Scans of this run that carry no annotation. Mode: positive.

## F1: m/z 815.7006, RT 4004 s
mz,intensity
184.0304,100
184.9652,2
393.4044,2
674.8740,7
691.7813,3
755.9582,4
797.7967,28
799.6930,2

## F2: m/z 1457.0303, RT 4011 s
mz,intensity
601.7626,38
603.6760,50
605.6084,58
850.6542,47
851.6758,84
852.7092,49
853.7341,41
854.7400,51
864.8596,36
877.7637,36
878.5817,37
879.8113,86
880.6971,100
881.7612,57
882.6818,41
1128.4843,35
1396.5632,48
1438.4436,64

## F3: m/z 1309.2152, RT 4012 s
mz,intensity
715.7362,2
810.7413,2
1027.1318,3
1100.0000,7
1101.1229,19
1115.2634,11
1187.0286,2
1188.3461,23
1189.1866,100
1190.2344,5
1248.1927,2
1250.0613,6
1251.9465,2
1276.1796,10
1277.1887,53
1292.3435,13
1293.3748,29

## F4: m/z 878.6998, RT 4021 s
mz,intensity
183.9538,43
493.5377,2
507.5655,2
577.6960,3
579.5010,71
592.6293,2
603.5864,100
604.5642,12
695.7938,2
818.7542,5
819.6622,22
860.6207,10
861.6831,18

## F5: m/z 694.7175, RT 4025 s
mz,intensity
309.2996,17
337.2281,8
407.4289,11
409.3381,6
489.8597,7
493.3981,7
495.2939,6
571.4984,14
608.9100,11
631.7943,17
632.7683,6
634.6851,7
636.6756,47
659.5566,15
664.5444,7
676.6605,100
677.7067,76
685.7392,6

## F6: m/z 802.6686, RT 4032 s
mz,intensity
183.9903,100
661.6603,10
759.6506,2
783.9991,3
784.8633,6

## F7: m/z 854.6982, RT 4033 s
mz,intensity
183.9477,100
397.3575,6
411.3654,8
423.3972,6
425.3743,8
427.4140,6
439.3696,7
535.5212,12
549.5989,8
653.7054,7
691.7115,11
713.7636,6
794.7127,5
795.7611,33
796.8026,9
836.0993,9
836.8426,12
837.6518,10

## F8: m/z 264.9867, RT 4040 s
mz,intensity
221.9929,3
222.9769,100
223.9782,78
224.9790,16
247.2421,6
264.9872,88

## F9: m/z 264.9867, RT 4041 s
mz,intensity
95.0448,6
97.1366,4
121.0972,6
123.1294,6
135.0949,7
137.0984,4
151.1366,9
163.1719,5
165.1600,7
191.2191,4
205.1094,10
206.1120,4
207.0354,3
219.1732,4
229.1857,4
246.0163,5
247.1877,100
248.1497,5

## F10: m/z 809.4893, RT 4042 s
mz,intensity
339.9946,17
417.4651,46
435.4534,100
749.6237,5
750.6191,3
790.9890,3
792.3289,22

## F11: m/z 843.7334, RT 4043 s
mz,intensity
184.0142,100
185.0331,3
397.3533,3
426.5138,3
496.5937,5
523.5095,17
524.5864,36
538.6607,6
641.9449,4
642.7258,5
671.7258,3
702.8798,3
719.7918,7
783.7162,6
784.7002,5
809.8505,3
825.3358,5
825.9688,32

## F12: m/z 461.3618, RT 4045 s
mz,intensity
83.0922,5
85.0804,22
99.0175,28
141.0727,54
149.0387,8
155.1050,54
289.0966,100
303.2039,64
307.1538,45
321.2177,31
387.2411,6
401.3180,12
403.2849,7
405.2870,13
425.3429,8
444.4051,17
445.3904,6
452.9874,12

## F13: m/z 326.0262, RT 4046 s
mz,intensity
123.0800,4
212.1848,4
222.9834,3
241.2000,3
249.2599,4
251.1895,9
263.1656,7
264.3073,3
266.0885,100
267.1260,64
268.1786,7
269.2428,4
281.0900,4
284.2144,5
289.0136,3
291.1579,4
308.2459,61
309.2888,20

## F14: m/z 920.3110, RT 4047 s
mz,intensity
147.0657,13
149.0449,43
167.0555,6
184.0732,4
207.0324,21
209.0119,4
221.0844,100
225.0430,60
239.0950,31
281.0511,40
285.0100,3
295.1030,21
299.0618,29
313.1129,2
341.0175,3
355.0702,11
359.0286,2
369.1219,8

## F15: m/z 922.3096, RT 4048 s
mz,intensity
147.0656,17
149.0449,51
207.0325,21
221.0844,100
222.0851,22
223.0808,20
225.0430,58
226.0434,14
227.0389,10
239.0951,29
240.0954,8
281.0512,37
282.0515,11
283.0484,10
295.1030,18
299.0619,24
300.0634,9
355.0694,8

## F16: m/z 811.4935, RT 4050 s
mz,intensity
184.0865,9
340.0346,21
341.0303,8
342.0584,11
417.4504,39
418.4950,32
419.4924,40
434.8829,7
435.5207,84
436.5051,74
437.5112,100
627.6119,13
751.6266,100
752.6640,51
767.7390,10
792.8198,12
793.9397,44
794.6273,27

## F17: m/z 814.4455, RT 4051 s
mz,intensity
184.0248,30
339.3167,12
364.2583,10
390.3551,7
392.3361,47
395.4573,6
420.3901,18
423.4323,19
448.4073,10
474.4167,8
476.4492,100
629.7436,7
673.7765,7
754.6733,7
755.7006,6
795.8747,15
796.8663,32
797.8024,8

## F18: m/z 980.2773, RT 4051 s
mz,intensity
147.0655,19
149.0448,63
207.0327,16
221.0844,93
225.0432,46
239.0954,32
266.9988,14
281.0512,100
285.0093,23
299.0620,67
326.9657,12
341.0177,84
344.9763,13
355.0701,80
359.0285,67
400.9835,16
415.0374,42
429.0883,20

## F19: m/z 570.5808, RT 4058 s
mz,intensity
215.1516,3
291.1568,3
371.2728,3
381.3455,3
430.2736,4
485.2175,5
510.2693,7
511.3368,7
512.4050,7
525.9333,4
527.2197,3
535.5289,5
552.5028,23
553.4992,47
554.5220,7
561.8259,14
562.8906,8
570.5746,100

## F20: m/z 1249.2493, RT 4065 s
mz,intensity
655.9435,10
940.0911,7
964.6697,7
981.3641,11
1041.1075,15
1055.2108,7
1059.3302,12
1077.0472,8
1129.1290,35
1143.2369,25
1163.6311,7
1165.7815,7
1187.1915,9
1190.0881,23
1204.3817,7
1217.3019,40
1232.3551,78
1233.2262,100

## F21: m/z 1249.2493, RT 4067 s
mz,intensity
445.4952,9
594.7206,8
666.5352,10
831.1098,8
1053.7928,13
1128.1346,64
1141.2256,9
1142.1456,19
1166.2515,9
1175.3947,7
1189.0773,22
1191.1548,11
1200.8958,14
1216.2333,40
1221.2919,7
1231.2125,70
1232.3663,100
1233.3999,14

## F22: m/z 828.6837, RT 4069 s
mz,intensity
183.9620,100
392.4241,2
687.7028,6
768.7831,6
769.6584,5
810.6161,14
811.6429,6

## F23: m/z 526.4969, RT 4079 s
mz,intensity
268.3000,1
269.3036,1
296.3315,1
297.3347,2
507.5696,2
526.4979,100

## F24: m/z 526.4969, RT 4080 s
mz,intensity
507.6888,52
508.5490,80
509.5561,100

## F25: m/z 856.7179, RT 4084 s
mz,intensity
184.0135,39
411.4594,11
423.3999,6
425.3509,14
427.4067,12
441.4182,11
523.5671,11
537.5699,100
551.5908,18
554.5804,6
555.5788,8
565.6152,8
580.6586,10
581.6559,14
655.6244,12
684.6997,7
838.9510,10
839.7156,6

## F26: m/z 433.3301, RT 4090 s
mz,intensity
85.0299,40
99.0233,12
127.0151,48
141.0639,74
149.0109,27
210.9621,18
275.1353,100
289.1472,70
293.2853,19
307.2424,25
319.0841,13
320.9577,79
322.9751,49
373.2812,19
374.2825,12
375.2940,11
415.4114,68
416.3181,30

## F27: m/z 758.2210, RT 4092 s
mz,intensity
124.9995,2
147.0656,5
149.0446,17
167.0557,3
184.0733,100
221.0842,15
225.0425,6
239.0946,4
281.0513,29
285.0093,4
299.0616,23
326.9647,3
341.0180,22
344.9768,4
355.0695,15
359.0287,16
415.0360,19
429.0889,5

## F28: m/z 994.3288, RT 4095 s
mz,intensity
147.0652,15
149.0448,47
150.0438,6
167.0555,5
207.0322,19
221.0844,100
222.0850,23
225.0431,66
226.0427,14
239.0950,30
240.0970,8
281.0510,35
282.0512,14
295.1029,18
296.1033,6
299.0615,25
300.0621,12
355.0702,10

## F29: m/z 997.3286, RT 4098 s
mz,intensity
209.0177,14
221.0198,51
221.9967,53
223.0695,37
280.9833,46
282.0775,18
295.0157,92
296.0781,51
297.0806,51
298.0385,25
369.0991,100
370.1328,74
371.1127,72
372.1778,38
909.1390,15
936.8654,14
978.9471,43
980.0486,69

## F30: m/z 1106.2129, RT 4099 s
mz,intensity
553.0446,100
553.7822,75
554.5944,21

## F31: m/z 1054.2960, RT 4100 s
mz,intensity
147.0656,18
149.0449,52
207.0327,16
221.0843,86
225.0429,46
239.0953,28
266.9986,18
281.0511,77
285.0094,32
299.0616,58
326.9655,11
341.0176,60
344.9767,13
355.0700,100
359.0286,46
400.9844,17
415.0374,41
429.0876,13

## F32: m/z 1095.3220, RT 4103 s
mz,intensity
311.3066,9
536.1240,10
730.9373,9
878.6360,9
926.8569,10
966.2678,8
979.0235,12
985.3316,8
995.1257,11
1034.1620,15
1035.0684,10
1035.9111,28
1036.9517,23
1037.9745,21
1038.9918,11
1051.0260,10
1078.1639,100
1079.1370,50

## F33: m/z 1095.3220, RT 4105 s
mz,intensity
486.5405,10
605.5474,16
709.8433,11
772.7971,18
773.8134,12
793.7169,11
924.2349,13
961.2646,10
1007.1223,27
1027.5648,13
1031.2407,15
1033.1331,22
1034.9991,21
1036.0139,42
1038.0188,14
1059.0940,13
1077.1123,100
1078.0814,73

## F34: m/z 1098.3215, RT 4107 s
mz,intensity
425.1288,15
546.8058,18
574.7856,17
826.8831,13
859.9547,13
888.6404,13
936.0320,17
937.0798,36
949.3043,14
954.8875,15
981.2148,21
1013.0453,28
1023.9701,26
1038.1862,64
1039.2504,28
1080.1753,100
1081.0220,35
1082.1023,34

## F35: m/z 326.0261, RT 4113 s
mz,intensity
149.1142,3
153.1971,3
181.1805,3
195.1912,3
238.2108,6
251.2031,15
265.0836,6
266.0158,100
267.1322,36
268.2227,4
272.2772,3
284.2173,9
285.2025,5
290.3521,6
291.2405,4
307.3742,13
308.2834,50
309.3006,15

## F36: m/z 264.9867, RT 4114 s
mz,intensity
95.0853,2
221.9926,3
222.9770,100
223.9782,75
224.9790,21
247.2421,3
264.9872,46

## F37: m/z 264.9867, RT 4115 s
mz,intensity
69.0389,3
111.1008,6
123.1041,6
135.0973,3
137.0694,4
149.0989,7
151.1886,5
163.1936,7
165.1330,6
177.2072,4
181.0699,3
191.1444,4
205.1229,7
206.2407,3
207.1681,4
219.1841,4
223.0945,3
247.2225,100

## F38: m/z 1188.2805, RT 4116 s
mz,intensity
552.7448,35
553.7618,17
636.9736,32
637.9236,44
687.7790,12
818.3440,13
906.2820,11
980.2513,18
1030.0155,22
1068.2311,49
1071.9543,17
1104.3435,12
1129.0800,37
1155.2867,25
1156.3137,100
1157.0657,26
1171.2852,58
1172.4741,28

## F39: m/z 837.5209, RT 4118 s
mz,intensity
340.0181,11
445.5324,49
463.5403,100
777.7155,4
778.7480,27
819.0071,4
819.9750,7
820.6100,12

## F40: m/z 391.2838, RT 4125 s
mz,intensity
71.0571,12
113.0425,27
148.9807,100
167.0310,18
261.0586,16
279.1382,90
331.2687,3
333.2746,2
373.4150,10

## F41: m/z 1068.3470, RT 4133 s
mz,intensity
147.0661,14
149.0449,55
167.0557,6
207.0325,27
209.0121,7
221.0844,100
222.0853,22
225.0432,72
226.0433,15
239.0948,30
240.0967,7
281.0514,38
282.0505,13
295.1034,12
299.0621,32
300.0609,6
355.0702,8
356.0683,6

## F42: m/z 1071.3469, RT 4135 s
mz,intensity
147.0650,11
149.0447,58
207.0318,18
221.0842,100
222.0852,27
223.0805,22
225.0428,61
226.0433,20
227.0397,15
239.0952,32
240.0936,14
281.0508,31
282.0509,18
283.0485,12
295.1049,10
299.0608,26
300.0630,14
355.0696,8

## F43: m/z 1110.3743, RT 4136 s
mz,intensity
379.4437,14
784.3947,11
859.4976,13
865.0673,14
878.7796,12
969.1661,13
1006.2199,17
1010.2032,17
1026.8136,30
1049.2598,23
1050.8938,68
1052.1899,38
1069.0864,17
1075.1240,16
1076.1788,28
1093.1180,100
1094.0544,71
1095.1638,14

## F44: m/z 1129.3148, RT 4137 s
mz,intensity
147.0657,25
149.0450,78
207.0325,23
221.0845,100
225.0432,69
239.0952,32
281.0514,81
282.0518,25
285.0098,38
299.0620,59
341.0180,67
342.0183,28
355.0705,85
356.0705,37
357.0680,30
359.0289,48
552.6081,26
578.6238,28

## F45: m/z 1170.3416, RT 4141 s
mz,intensity
841.5956,11
864.0204,11
893.5090,12
930.1085,16
966.2273,15
978.9783,23
1010.1496,10
1038.3243,11
1052.5221,19
1084.3636,13
1085.5579,18
1097.0426,10
1110.1593,61
1112.5377,16
1126.5120,21
1134.1086,34
1152.2659,100
1152.9894,44

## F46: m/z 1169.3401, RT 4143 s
mz,intensity
369.6955,24
522.2673,26
983.8732,21
1010.0430,40
1021.1575,23
1029.8478,21
1033.4500,27
1076.3002,24
1080.2657,28
1083.9507,26
1086.1562,21
1095.2329,30
1108.9314,100
1111.3718,76
1133.0653,95
1134.2760,24
1151.1941,70
1152.2233,49

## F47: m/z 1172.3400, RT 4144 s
mz,intensity
543.6235,21
620.7964,26
708.7176,23
812.1292,29
822.5856,36
919.5223,35
955.8196,24
991.0764,22
1051.3770,29
1087.3458,44
1089.3838,24
1111.7966,41
1114.1479,43
1126.3822,23
1136.8838,23
1141.9948,44
1154.3337,100
1155.2144,68

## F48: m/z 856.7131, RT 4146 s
mz,intensity
184.0164,100
535.6261,10
592.6061,3
611.7071,3
796.7676,3
797.8220,2
838.0763,3
838.9584,6
839.8441,12

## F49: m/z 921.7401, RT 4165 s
mz,intensity
293.2406,3
311.2235,9
312.2690,4
573.5326,2
575.6229,65
576.5965,100
621.6340,6
622.5988,12
624.5927,4
647.6666,2
648.7075,7
649.6441,9
650.6113,12
862.7171,5
886.9532,4
904.0778,6
904.8743,49

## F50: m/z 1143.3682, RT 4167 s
mz,intensity
250.1037,7
281.0716,61
282.1530,14
295.0657,70
296.1863,23
297.1126,5
299.0549,10
300.1703,5
313.1452,7
369.1937,100
370.2342,50
712.8800,5
891.3863,6
985.8061,8
1038.6837,5
1116.8784,6
1125.1899,23
1126.3330,19

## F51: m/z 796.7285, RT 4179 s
mz,intensity
495.4980,24
496.5047,54
497.4836,41
521.5604,22
522.5345,67
523.5394,83
524.5375,69
525.5195,67
549.5683,28
550.5518,89
551.5435,100
552.6329,7
577.6702,8
578.5907,23
579.5698,32
737.6462,7
778.8057,7
779.7504,24

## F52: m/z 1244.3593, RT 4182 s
mz,intensity
693.0247,45
756.0005,76
834.6871,50
872.8666,70
878.6966,72
935.1817,84
1073.8839,60
1088.8805,56
1156.8907,54
1170.4861,56
1184.4783,61
1185.2098,46
1186.1370,56
1187.0635,53
1198.4650,56
1215.2987,100
1218.1188,57
1227.2848,72

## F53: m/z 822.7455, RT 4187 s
mz,intensity
521.5731,15
522.5779,37
523.5836,49
524.5917,30
525.5898,29
547.6039,13
548.6083,42
549.6212,78
550.6298,88
551.6166,100
575.6622,12
576.6606,41
577.6355,63
578.6283,16
579.6468,19
605.6612,6
804.8683,5
805.9360,35

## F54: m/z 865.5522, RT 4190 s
mz,intensity
339.9644,3
473.5717,26
490.3270,3
491.6018,59
583.6129,3
611.5522,4
637.6838,3
719.6431,3
780.6951,9
783.7844,3
805.7048,29
806.8192,100
807.5949,10
829.7609,4
830.7770,3
847.0270,7
847.9099,17
848.7464,20

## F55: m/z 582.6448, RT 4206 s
mz,intensity
563.8742,100
564.8912,5

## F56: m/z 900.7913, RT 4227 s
mz,intensity
287.1977,6
288.1829,5
313.2719,5
314.2552,5
551.6073,9
552.5913,20
553.5641,14
577.6164,21
578.6173,51
579.6063,45
599.5967,7
600.5746,8
601.5864,11
625.6358,10
626.6106,36
627.6024,35
883.0192,30
883.8438,100

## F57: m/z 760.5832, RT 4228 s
mz,intensity
184.0105,100
281.0733,6
282.1563,3
283.1852,4
299.1789,2
429.2053,3
431.2159,5
503.1635,3
504.3050,5
505.2394,8
741.9341,2
743.0306,9
743.9182,3

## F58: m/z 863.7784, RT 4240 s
mz,intensity
311.1814,5
535.5031,14
563.5410,52
564.5406,100
575.5556,9
576.5676,22
577.7122,6
578.5974,8
589.7027,4
590.6838,5
591.5608,12
592.5764,27
603.5679,12
604.5726,36
609.5859,4
804.6736,4
845.8038,11
846.8503,24

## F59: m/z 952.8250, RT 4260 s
mz,intensity
311.2786,4
312.2712,3
315.2937,3
339.3357,3
577.6481,5
603.6575,33
605.7011,31
606.6826,69
607.6894,31
649.6111,3
650.6564,9
651.6336,10
652.6721,9
653.6558,56
679.6793,5
917.9003,5
934.9747,20
935.9366,100

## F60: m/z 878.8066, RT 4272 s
mz,intensity
576.6546,2
577.6487,35
578.6450,100
579.6163,98
603.6394,12
604.6500,41
605.6479,45
606.7116,3
607.7059,2
860.8853,4
861.8923,27

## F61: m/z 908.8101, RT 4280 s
mz,intensity
95.0853,5
109.1012,3
121.1012,4
123.1172,3
135.1169,4
184.0735,4
247.2424,4
265.2528,12
597.4828,3
601.5201,4
603.5349,86
604.5389,39
605.5517,4
623.5011,7
625.5168,100
626.5207,43
627.5304,4
651.5328,5

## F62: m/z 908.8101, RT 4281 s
mz,intensity
563.6678,16
597.6379,3
599.6852,4
603.6833,8
604.7070,4
623.6775,7
624.6856,4
625.6840,100
626.6747,53
627.6771,6
628.7820,2
651.7078,8
652.7117,3
891.9839,8

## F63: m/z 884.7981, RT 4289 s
mz,intensity
97.9174,5
141.1067,5
146.0562,4
184.0736,100
190.0009,4
362.9899,4
503.2303,5
590.8820,4
601.5060,10
657.0375,4
680.5120,5
713.9152,5
876.5291,5

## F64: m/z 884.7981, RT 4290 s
mz,intensity
240.2888,10
241.2333,8
535.6500,15
537.5972,32
538.6283,43
539.5956,42
599.6600,10
600.6137,12
601.5868,15
610.6705,9
611.6115,15
613.6924,9
625.7205,25
626.6581,65
627.6152,95
628.6677,6
867.0007,13
867.8831,100

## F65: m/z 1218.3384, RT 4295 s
mz,intensity
608.8270,62
609.7972,100
610.7605,36

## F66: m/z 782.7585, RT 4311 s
mz,intensity
95.0853,5
109.1006,5
117.8918,3
146.9819,57
184.0733,100
315.3820,3
457.9677,3
509.4554,11
523.4673,8
537.4879,6
577.5200,25
578.5323,3
599.5007,35
632.4778,3
641.9017,3
657.0559,3
723.4958,10
724.6479,3

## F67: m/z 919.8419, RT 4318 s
mz,intensity
575.5326,18
591.6072,100
592.6623,59
617.4177,28
619.6231,55
620.7067,88
631.7104,24
632.6020,42
635.7067,25
636.6456,21
637.6269,25
662.7484,25
663.7083,29
861.3265,16
863.9358,24
884.9515,16
901.9644,72
902.8767,70

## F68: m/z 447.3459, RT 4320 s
mz,intensity
85.0675,20
99.0674,16
141.0415,75
148.9796,5
289.1031,100
307.2018,34
429.4292,3

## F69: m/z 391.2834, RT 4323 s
mz,intensity
71.0652,11
113.0632,26
148.9711,93
166.9781,18
261.0674,16
279.1176,100
373.3208,10

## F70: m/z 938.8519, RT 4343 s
mz,intensity
591.6581,62
611.6066,4
639.6700,22
651.6758,7
653.6429,4
921.9042,100

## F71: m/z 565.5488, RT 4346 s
mz,intensity
123.0711,27
135.0287,28
141.1019,27
155.1049,34
163.1162,19
225.2172,30
263.2845,25
281.2775,96
282.2649,58
289.2942,45
290.3362,61
291.3333,39
297.3334,33
307.3622,74
308.3352,94
309.3038,100
547.5994,34
548.5500,22

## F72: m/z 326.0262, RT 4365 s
mz,intensity
222.9939,3
223.9785,4
224.9790,51
233.0368,3
266.0056,39
266.9896,100

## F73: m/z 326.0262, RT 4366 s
mz,intensity
137.1396,3
179.0136,4
193.1548,4
251.2062,8
264.2175,6
265.0854,5
266.0407,100
267.0084,61
268.2638,5
282.2617,3
283.2102,4
284.3317,8
285.2772,4
290.3616,4
291.2505,5
307.3824,7
308.3355,46
309.2760,18

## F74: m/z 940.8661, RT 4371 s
mz,intensity
565.7012,4
591.6740,13
593.7083,49
594.6923,5
595.6714,4
611.7047,3
619.6922,4
625.7585,2
639.7081,13
641.7853,5
653.6405,6
655.7777,3
667.7775,7
683.7297,2
922.2763,2
923.9176,100

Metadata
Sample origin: Homo sapiens
MS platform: LTQ Orbitrap Velos
Method: lipidomics, positive mode
Treatment: icMERS-CoV infection
Time: 12 hours
Material: Calu-3 2B4 cells
Title: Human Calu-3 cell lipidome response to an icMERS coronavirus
